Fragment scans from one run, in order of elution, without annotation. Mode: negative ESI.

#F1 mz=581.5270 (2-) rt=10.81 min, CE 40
96.5922:100 100.3189:48 102.3695:49 138.4594:51 144.5670:52 414.1792:48 535.5187:80 735.9066:51

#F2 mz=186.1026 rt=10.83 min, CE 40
61.9868:2 99.9241:5 115.9193:16 116.9942:3 127.8882:3 142.8967:3 145.0760:4 166.9916:3 170.0716:19 186.1028:100

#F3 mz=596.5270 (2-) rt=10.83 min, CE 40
118.2605:17 147.4479:14 151.1571:14 227.1854:16 354.5981:13 459.6839:16 529.7238:16 550.5186:100 835.7025:21

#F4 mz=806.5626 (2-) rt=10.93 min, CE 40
140.0107:6 283.2434:7 297.2789:26 298.2824:29 299.2856:14 327.2332:24 328.2368:35 329.2396:15 746.5693:6 806.5626:100

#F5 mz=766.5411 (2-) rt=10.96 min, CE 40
140.0107:6 196.0378:6 255.2338:17 256.2364:19 257.2400:7 283.2642:66 303.2327:100 480.3091:8 706.5668:28 766.5411:84

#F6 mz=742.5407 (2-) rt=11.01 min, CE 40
140.0103:6 279.2326:100 283.2641:36 742.5404:68

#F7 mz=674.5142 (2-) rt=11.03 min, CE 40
227.2025:3 255.2331:100 436.2841:6 674.5149:47

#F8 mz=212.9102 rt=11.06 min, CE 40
68.9942:6 112.9841:4 116.9943:4 118.9229:100 144.9895:4 164.9957:3 192.9897:9 212.9103:22

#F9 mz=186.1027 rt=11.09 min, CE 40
61.9866:4 99.9245:10 115.9193:22 116.9946:3 127.8883:4 142.8975:3 145.0760:6 158.8917:4 170.0713:17 186.1029:100

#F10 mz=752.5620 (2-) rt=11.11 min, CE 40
140.0102:6 331.2648:100 420.2895:6 438.2976:14 752.5610:91

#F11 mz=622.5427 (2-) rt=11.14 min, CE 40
98.4724:9 109.7398:10 176.6295:11 212.6979:10 215.4492:12 222.9448:11 264.4792:12 322.3121:32 576.5352:100 629.1355:12

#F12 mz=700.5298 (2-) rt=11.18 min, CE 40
140.0106:5 165.4731:3 255.2331:56 281.2484:100 418.2752:4 436.2800:4 700.5311:79 1012.0397:3

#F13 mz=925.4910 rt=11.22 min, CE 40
78.9574:100 187.8929:8 405.2803:9 466.3266:13 467.3341:13 525.2606:25 539.2456:10 541.2585:15 569.2555:59 833.4818:22

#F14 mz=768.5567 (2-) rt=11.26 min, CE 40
140.0106:5 196.0370:7 281.2486:4 283.2640:46 305.2483:100 480.3083:4 768.5568:77

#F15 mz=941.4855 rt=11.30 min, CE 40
78.9575:100 196.0373:16 270.9684:10 283.2629:13 480.3091:12 481.3120:11 539.2455:20 555.2369:15 583.2351:51 849.4674:24

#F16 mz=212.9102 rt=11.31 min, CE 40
68.9941:5 112.9842:5 116.9945:5 118.9229:100 144.9893:4 164.9960:4 173.0011:3 192.9907:13 212.9103:28

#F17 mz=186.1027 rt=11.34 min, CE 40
92.9944:4 99.9242:7 101.9227:3 115.9194:25 116.9943:6 127.8879:3 145.0760:5 166.9911:3 170.0716:21 186.1029:100

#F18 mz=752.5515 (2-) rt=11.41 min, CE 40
140.0105:5 196.0368:5 303.2326:37 304.2359:39 305.2388:20 331.2640:7 438.2985:3 465.3159:5 466.3194:7 752.5532:100

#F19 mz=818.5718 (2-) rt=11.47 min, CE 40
115.9192:8 140.0105:11 285.2569:15 303.2328:30 309.2791:67 329.2480:81 506.3266:14 750.5522:64 758.5781:21 818.5736:100

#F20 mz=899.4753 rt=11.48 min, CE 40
78.9575:100 139.9065:11 155.9019:10 464.3174:13 465.3179:10 521.2302:9 523.2468:14 539.2419:31 567.2379:42 807.4641:24

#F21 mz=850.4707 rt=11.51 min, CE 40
78.9574:100 99.9244:31 115.9191:17 179.8913:32 196.8939:52 267.2698:18 530.2377:18 790.4224:24 832.4783:16 850.4675:60

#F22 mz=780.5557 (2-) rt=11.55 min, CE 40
140.0103:7 206.1481:4 259.2433:6 297.2795:54 303.2330:89 317.2455:5 605.0081:5 780.5582:100 1438.8839:6 1559.5723:6

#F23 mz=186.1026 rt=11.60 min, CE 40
99.9242:4 113.9250:2 115.9193:4 116.9945:5 127.8881:2 145.0757:4 158.8915:2 166.9919:4 170.0715:18 186.1028:100

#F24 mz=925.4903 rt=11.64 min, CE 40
78.9575:100 155.9021:9 170.8896:9 187.8902:8 519.2198:8 521.2306:10 523.2516:12 539.2437:22 567.2379:41 833.4834:22

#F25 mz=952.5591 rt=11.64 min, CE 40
78.9575:59 90.9221:46 90.9317:84 91.9299:100 93.9456:25 107.9247:30 109.9407:28 149.9357:98 192.9285:39 193.9261:91

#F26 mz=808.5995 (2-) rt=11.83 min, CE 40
255.2332:49 256.2366:46 257.2395:16 283.2643:19 284.2672:21 285.2698:8 746.5803:4 747.5763:8 748.5785:100 808.5981:3

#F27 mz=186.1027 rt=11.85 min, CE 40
92.9941:3 97.9298:2 99.9243:7 115.9193:9 116.9944:5 127.8880:5 145.0758:5 166.9917:3 170.0714:18 186.1028:100

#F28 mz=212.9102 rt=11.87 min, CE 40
68.9941:5 112.9844:4 118.9229:100 144.9894:6 152.9952:3 164.9959:5 173.0017:4 192.9899:11 212.9104:27

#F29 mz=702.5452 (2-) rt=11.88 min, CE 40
140.0106:4 253.2172:4 255.2337:16 281.2483:100 281.2798:6 420.2921:4 438.2990:9 557.8123:3 702.5463:76 1284.2592:3

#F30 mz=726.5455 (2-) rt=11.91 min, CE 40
196.0375:3 267.2692:4 279.2327:100 281.2481:10 307.2637:6 464.3159:7 726.5464:67

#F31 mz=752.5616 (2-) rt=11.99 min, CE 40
140.0101:7 259.2430:5 279.2361:3 303.2326:87 405.2751:4 448.3200:3 466.3315:16 752.5610:100

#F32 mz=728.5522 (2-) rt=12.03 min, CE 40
140.0108:4 150.6836:3 268.2744:3 279.2329:77 280.2365:78 281.2394:38 447.3059:3 465.3166:7 466.3199:5 728.5528:100

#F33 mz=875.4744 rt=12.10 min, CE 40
78.9574:100 124.1292:7 187.0559:7 187.8911:13 277.0040:7 521.2316:13 523.2492:14 539.2445:19 567.2380:49 783.4652:27

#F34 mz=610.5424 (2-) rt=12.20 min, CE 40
237.2221:9 308.2961:22 315.2090:8 564.5375:100 937.5339:12

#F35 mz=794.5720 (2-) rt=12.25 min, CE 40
140.0102:5 196.0368:4 279.2331:9 283.2638:58 287.2750:3 331.2647:100 480.3097:8 726.5462:10 794.5729:93 1547.0435:3

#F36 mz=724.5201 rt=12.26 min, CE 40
115.9194:100 158.9747:23

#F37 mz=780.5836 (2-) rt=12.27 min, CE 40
171.0867:4 311.3447:4 329.2477:20 330.2528:30 331.2566:13 345.0652:4 449.3187:4 467.3343:4 468.3364:7 780.5828:100

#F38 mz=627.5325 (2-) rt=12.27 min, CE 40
96.6001:87 104.2801:88 191.3949:83 358.9324:78 388.8015:81 472.1471:88 647.0535:85 787.0713:89 835.6367:95 1214.5310:100

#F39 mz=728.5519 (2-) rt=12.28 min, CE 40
140.0112:4 152.3008:5 154.5333:4 267.2721:4 279.2327:63 280.2360:63 281.2396:33 728.5538:100 1421.1304:6

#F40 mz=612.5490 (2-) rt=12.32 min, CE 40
85.6120:8 90.2459:8 96.5930:11 213.3283:8 299.5779:8 309.3004:12 310.3003:9 375.9332:8 566.5430:100 898.1664:9

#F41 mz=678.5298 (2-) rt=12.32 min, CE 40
97.7671:4 112.9842:100 115.9196:5 174.7742:4 218.6801:4 246.6745:5 324.6380:4 515.4942:4 548.7592:4 1167.9708:4

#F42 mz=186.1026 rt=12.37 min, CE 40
92.9943:3 99.9241:5 115.9192:8 127.8883:3 142.8974:3 145.0755:4 158.8912:3 166.9920:3 170.0714:17 186.1028:100

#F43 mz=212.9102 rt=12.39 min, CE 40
68.9942:6 112.9842:4 116.9945:5 118.9229:100 144.9895:5 152.9945:4 164.9961:4 173.0009:5 192.9900:12 212.9105:22

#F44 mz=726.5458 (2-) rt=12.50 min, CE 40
115.9192:8 267.2700:3 279.2326:100 464.3128:8 726.5463:57

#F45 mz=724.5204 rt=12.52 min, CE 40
62.9049:4 115.9193:100 143.1026:6 154.0209:5 158.9746:22 167.1385:5 208.1787:4 282.1133:5 342.7092:5 626.0175:5

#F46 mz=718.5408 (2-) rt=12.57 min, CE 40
140.0103:3 255.2331:100 283.2637:37 718.5416:55 1304.2810:3

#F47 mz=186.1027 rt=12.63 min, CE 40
61.9867:4 99.9245:10 115.9195:15 116.9945:6 127.8882:4 142.8969:4 145.0760:6 158.8917:5 170.0714:18 186.1029:100

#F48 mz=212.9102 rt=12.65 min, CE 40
68.9943:5 112.9843:4 118.9229:100 164.9961:3 192.9900:8 212.9103:25

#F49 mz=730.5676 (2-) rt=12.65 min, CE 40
140.0104:5 279.2326:51 280.2362:66 281.2399:25 395.0078:4 449.3264:4 467.3291:5 468.3333:6 618.5406:4 730.5685:100

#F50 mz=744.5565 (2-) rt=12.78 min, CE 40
115.9187:3 140.0101:9 196.0370:5 255.2334:43 281.2485:100 283.2642:28 309.2796:84 744.5563:93 1281.0560:3

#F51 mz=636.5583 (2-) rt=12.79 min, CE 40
125.6074:5 205.2677:5 235.2075:12 250.0492:5 293.2850:10 336.3260:26 590.5533:100 596.3578:5 600.0595:5 1010.6979:7

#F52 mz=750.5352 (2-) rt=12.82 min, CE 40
115.9193:100 116.9275:3 158.9744:37 303.2334:10 387.7571:3 689.9580:3 1425.4049:3

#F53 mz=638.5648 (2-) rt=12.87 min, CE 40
110.8834:9 115.9192:9 116.9276:8 148.0396:8 337.3304:15 338.3364:16 592.5591:100 1153.2310:9 1165.7841:8 1247.5254:10

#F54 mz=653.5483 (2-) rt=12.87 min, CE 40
112.2174:82 146.1385:64 159.3616:81 200.2551:92 225.8527:93 543.0881:79 578.3538:100 617.6620:86 1040.5481:79

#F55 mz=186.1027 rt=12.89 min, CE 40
61.9867:3 92.9941:3 99.9243:9 115.9193:21 116.9946:4 127.8883:5 145.0755:6 166.9915:3 170.0716:18 186.1027:100

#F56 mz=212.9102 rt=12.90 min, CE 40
68.9941:5 112.9842:4 116.9944:4 118.9228:100 144.9895:5 164.9955:5 192.9900:9 212.9105:25

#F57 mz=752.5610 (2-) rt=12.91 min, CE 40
115.9194:52 116.9197:21 117.9175:15 158.9743:17 159.9751:7 279.2321:8 303.2330:7 305.2481:100 464.3128:8 752.5635:88

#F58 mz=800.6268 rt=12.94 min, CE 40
71.0122:67 89.0229:53 101.0228:45 113.0228:25 119.0334:32 179.0547:27 253.0131:26 336.3323:23 592.5709:68 754.6316:100

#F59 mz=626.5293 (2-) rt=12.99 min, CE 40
120.9765:88 155.2622:83 175.2722:87 187.0565:89 291.5153:81 305.7195:100 372.6927:81 474.9422:87 843.2072:86 1127.1215:95

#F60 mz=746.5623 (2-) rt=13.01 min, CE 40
140.0108:5 196.0369:4 281.2481:62 282.2516:73 283.2587:42 284.2676:27 285.2704:14 746.5618:100

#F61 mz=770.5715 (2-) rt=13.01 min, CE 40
140.0104:6 281.2478:46 309.2796:100 770.5720:68

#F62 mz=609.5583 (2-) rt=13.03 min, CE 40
196.2219:26 237.1259:26 249.5591:27 353.1202:31 377.4251:32 468.5137:32 563.5535:100 746.5641:33 749.3079:30 999.9226:33

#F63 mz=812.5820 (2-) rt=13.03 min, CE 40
140.0098:6 281.2484:26 283.2638:39 349.2758:100 480.3089:4 744.5565:20 812.5822:55

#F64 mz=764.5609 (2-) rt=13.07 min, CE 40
140.0100:5 196.0367:7 255.2323:14 259.2435:6 281.2855:4 303.2327:93 317.2476:6 478.3284:11 704.5602:10 764.5613:100

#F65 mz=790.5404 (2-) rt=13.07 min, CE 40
140.0108:7 255.2330:11 281.2479:12 283.2358:5 283.2665:45 327.2333:68 329.2489:8 480.3091:8 730.5751:21 790.5497:100

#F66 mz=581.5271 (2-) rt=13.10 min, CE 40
89.3871:61 297.2926:61 388.0174:69 486.6821:73 523.0740:74 531.2864:62 535.5242:100 633.1975:65 1006.0564:73 1087.2622:67

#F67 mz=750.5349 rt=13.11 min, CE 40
99.9243:3 115.9193:100 158.9743:24 303.2344:4

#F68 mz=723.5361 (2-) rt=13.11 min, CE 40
99.9241:10 115.9193:100 116.9269:4 158.9743:36

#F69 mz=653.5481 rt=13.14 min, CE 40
61.9868:100

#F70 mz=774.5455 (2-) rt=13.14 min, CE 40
140.0099:8 196.0381:5 267.2702:7 283.2424:21 327.2333:74 405.2819:9 464.3164:18 732.5205:6 760.2811:5 774.5458:100

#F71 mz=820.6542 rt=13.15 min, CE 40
78.9575:100 168.0425:16 255.2339:20 283.2650:12 297.2794:9 303.2327:18 311.2960:11 329.2498:22 357.2803:9 760.6353:60

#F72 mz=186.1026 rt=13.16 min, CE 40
99.9243:4 111.8933:2 115.9192:6 116.9942:6 142.8963:6 145.0765:3 158.8916:4 166.9929:3 170.0714:22 186.1028:100

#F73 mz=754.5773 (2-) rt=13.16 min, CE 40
140.0099:3 305.2482:100 448.3187:3 466.3299:12 754.5768:88

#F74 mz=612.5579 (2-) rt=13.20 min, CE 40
96.6013:18 99.7278:9 115.9695:10 116.7946:9 144.2813:10 303.8250:10 308.2964:31 434.2937:12 566.5513:100 602.1439:11

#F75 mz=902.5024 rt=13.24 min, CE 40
78.9575:100 99.9243:32 115.9194:16 179.8911:34 196.8943:48 295.3009:16 558.2672:24 842.4576:15 884.4923:16 902.5034:41

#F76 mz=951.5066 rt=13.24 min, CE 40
78.9575:100 155.9017:8 187.8923:11 492.3459:12 493.3477:8 549.2667:8 551.2811:12 567.2747:20 595.2700:45 859.4978:16

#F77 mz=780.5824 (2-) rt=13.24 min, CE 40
140.0104:5 196.0368:2 331.2646:30 332.2681:43 333.2710:22 359.2973:5 464.3117:3 465.3170:5 466.3197:4 780.5843:100

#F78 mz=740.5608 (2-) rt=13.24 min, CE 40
196.0379:3 279.2326:100 318.9893:3 478.3304:6 740.5624:51 1128.2650:4

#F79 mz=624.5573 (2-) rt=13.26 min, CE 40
237.2216:6 279.2683:5 322.3118:18 336.3276:8 530.5298:4 548.5449:3 578.5526:100

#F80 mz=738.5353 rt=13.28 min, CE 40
115.9193:100 158.9745:22

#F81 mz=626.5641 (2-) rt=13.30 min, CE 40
96.6013:5 295.2928:4 323.3167:7 324.3224:3 336.3309:3 337.3313:9 550.5493:5 578.5541:5 579.5574:6 580.5591:100

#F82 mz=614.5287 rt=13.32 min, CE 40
367.1472:82 460.0644:80 461.2439:79 501.3055:100

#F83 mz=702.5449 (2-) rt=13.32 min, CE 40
140.0102:3 255.2332:100 283.2646:10 464.3159:8 702.5461:53

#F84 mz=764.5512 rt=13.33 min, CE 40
63.0068:10 115.9193:100 158.9744:26 172.1499:10 255.2338:17 282.0150:11 293.8053:11 403.4222:13 555.8325:15

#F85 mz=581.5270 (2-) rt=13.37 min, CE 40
96.6004:51 96.7522:24 103.6888:23 227.1465:23 274.5359:24 297.2912:53 298.9263:25 421.5907:26 429.5101:25 535.5196:100

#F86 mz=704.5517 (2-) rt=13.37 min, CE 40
115.9197:11 140.0103:7 255.2333:67 256.2363:72 257.2396:30 284.2685:8 465.3187:5 704.5546:100 848.5317:5 943.2171:5

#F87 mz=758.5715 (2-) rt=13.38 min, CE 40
123.1733:3 140.0103:7 196.0360:3 269.2480:8 281.2484:94 283.2649:22 295.2638:72 297.2801:16 309.2797:42 758.5799:100

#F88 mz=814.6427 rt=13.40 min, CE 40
59.0121:21 71.0122:30 89.0228:48 101.0230:28 119.0338:19 162.1751:16 446.8776:17 606.5890:56 768.6373:100

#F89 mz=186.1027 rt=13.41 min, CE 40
99.9243:3 115.9192:16 116.9944:5 127.8876:2 142.8960:5 145.0756:7 158.8919:5 166.9911:4 170.0716:18 186.1027:100

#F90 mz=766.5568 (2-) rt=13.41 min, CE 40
115.9193:100 116.9194:36 116.9270:5 117.9175:19 158.9744:29 159.9753:17 160.9734:5 283.2649:12 303.2319:15 766.5462:22

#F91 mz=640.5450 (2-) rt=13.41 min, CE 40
125.7440:71 212.0987:89 315.0471:84 353.9055:93 481.2524:83 522.8627:87 626.8326:100 1019.3816:84 1053.9774:92 1061.1523:89

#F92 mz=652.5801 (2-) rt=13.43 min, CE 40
252.7603:5 252.7869:4 350.3431:8 351.3480:15 352.3506:9 536.9816:5 605.5717:6 606.5745:100 672.6657:5 713.1270:5

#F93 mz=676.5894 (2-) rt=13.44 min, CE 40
125.4706:30 143.3576:29 151.7650:28 153.3378:27 476.6267:34 493.0027:30 630.5848:100 1128.5858:42

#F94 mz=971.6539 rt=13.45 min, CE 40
99.9241:3 115.9193:100 158.9745:35

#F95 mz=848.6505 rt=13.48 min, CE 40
61.9868:100 78.9575:29 168.0422:5 681.6865:3 771.6444:9 798.6614:14

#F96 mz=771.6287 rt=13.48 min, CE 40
78.9575:100 168.0421:21

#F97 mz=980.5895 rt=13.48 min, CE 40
78.9575:51 89.9240:22 90.9223:43 90.9320:100 91.9299:86 107.9247:22 149.9359:72 193.9260:52 590.3279:23 874.5668:23

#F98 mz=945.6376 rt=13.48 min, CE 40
115.9193:100 158.9744:37

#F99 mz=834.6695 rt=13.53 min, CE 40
78.9575:100 80.9617:10 168.0421:18 255.2332:25 283.2641:93 311.2960:18 508.3399:5 772.6454:5 773.6459:8 774.6264:83

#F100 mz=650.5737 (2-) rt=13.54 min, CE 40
99.1392:29 115.9191:76 158.9748:46 167.4482:31 174.6507:31 254.8249:35 392.9395:38 445.7849:36 604.5698:100

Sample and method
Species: Mus musculus
Mass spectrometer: Thermo Q Exactive Plus Orbitrap
Study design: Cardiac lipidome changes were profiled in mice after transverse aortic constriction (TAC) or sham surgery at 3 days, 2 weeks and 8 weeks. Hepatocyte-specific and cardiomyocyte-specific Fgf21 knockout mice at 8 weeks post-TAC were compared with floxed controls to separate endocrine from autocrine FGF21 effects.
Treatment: sham surgery (control)
Time: 2 weeks post-surgery
Material: heart
Method: negative ion mode, reversed phase C18
Genotype: Fgf21 floxed control (wild type)
Dataset: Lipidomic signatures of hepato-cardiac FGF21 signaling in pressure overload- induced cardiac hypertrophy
